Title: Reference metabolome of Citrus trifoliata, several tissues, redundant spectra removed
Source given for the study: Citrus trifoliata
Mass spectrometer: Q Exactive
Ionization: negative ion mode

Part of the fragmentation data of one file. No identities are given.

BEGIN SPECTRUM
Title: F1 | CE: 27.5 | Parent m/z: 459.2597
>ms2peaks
59.0125 100 / 71.0125 14 / 73.0281 6 /
85.0282 6 / 89.0231 8 / 101.0232 9 /
113.0232 8 / 161.0446 4 / 399.2400 3 /
417.2492 9
END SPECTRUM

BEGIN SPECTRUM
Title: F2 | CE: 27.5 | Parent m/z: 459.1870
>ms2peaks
59.0125 100 / 71.0125 5 / 73.0283 2 /
85.0283 2 / 89.0233 2 / 101.0231 5 /
121.0283 9 / 135.0439 3 / 161.0449 2 /
399.1620 3
END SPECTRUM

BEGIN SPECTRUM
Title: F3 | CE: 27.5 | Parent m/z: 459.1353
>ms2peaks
59.0125 52 / 71.0125 39 / 73.0282 54 /
89.0231 56 / 101.0232 21 / 116.9274 15 /
117.0181 33 / 119.0340 26 / 179.0553 45 /
341.1084 100
END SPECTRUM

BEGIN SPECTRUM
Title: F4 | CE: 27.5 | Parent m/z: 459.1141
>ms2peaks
59.0125 22 / 85.0282 19 / 87.0074 17 /
108.0205 100 / 109.0284 62 / 111.0076 15 /
152.0105 92 / 153.0184 33 / 357.0825 32 /
459.1129 86
END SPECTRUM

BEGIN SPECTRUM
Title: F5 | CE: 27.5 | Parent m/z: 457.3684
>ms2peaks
457.3686 100
END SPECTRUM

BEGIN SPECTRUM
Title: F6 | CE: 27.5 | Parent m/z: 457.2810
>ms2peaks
59.0125 14 / 71.0125 8 / 89.0233 9 /
114.9077 5 / 119.0337 6 / 179.0548 11 /
277.2167 100 / 278.2216 7 / 329.9670 4 /
397.3107 5
END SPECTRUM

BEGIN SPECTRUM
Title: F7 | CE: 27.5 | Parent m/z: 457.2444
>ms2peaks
59.0125 100 / 71.0125 14 / 73.0282 10 /
83.0126 3 / 85.0282 3 / 89.0231 5 /
101.0232 10 / 113.0233 8 / 119.0338 2 /
161.0447 2
END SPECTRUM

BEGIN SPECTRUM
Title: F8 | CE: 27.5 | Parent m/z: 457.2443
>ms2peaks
59.0125 100 / 71.0125 16 / 73.0282 8 /
85.0283 4 / 89.0231 8 / 101.0231 8 /
113.0234 12 / 161.0450 3 / 397.2249 2
END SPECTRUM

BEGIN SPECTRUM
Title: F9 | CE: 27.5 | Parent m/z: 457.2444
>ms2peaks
59.0125 100 / 71.0125 14 / 73.0282 10 /
83.0127 3 / 85.0282 3 / 89.0232 8 /
101.0232 11 / 113.0233 9 / 119.0338 2 /
161.0446 4
END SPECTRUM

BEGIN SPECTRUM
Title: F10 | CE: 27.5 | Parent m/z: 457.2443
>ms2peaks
59.0125 100 / 71.0125 20 / 73.0282 6 /
85.0283 7 / 89.0231 11 / 101.0232 9 /
113.0233 18 / 119.0339 4 / 397.2227 7 /
415.2340 4
END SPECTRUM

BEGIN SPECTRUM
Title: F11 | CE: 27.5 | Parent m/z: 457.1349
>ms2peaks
59.0125 11 / 67.0175 7 / 71.0126 8 /
87.0074 9 / 93.0333 66 / 121.0284 25 /
135.0441 15 / 173.0447 16 / 191.0551 18 /
457.1347 100
END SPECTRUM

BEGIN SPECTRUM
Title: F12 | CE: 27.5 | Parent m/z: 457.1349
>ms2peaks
59.0125 45 / 71.0125 24 / 89.0231 89 /
149.0234 27 / 164.0470 21 / 190.0262 32 /
205.0499 33 / 223.0605 19 / 251.0766 100 /
457.1339 74
END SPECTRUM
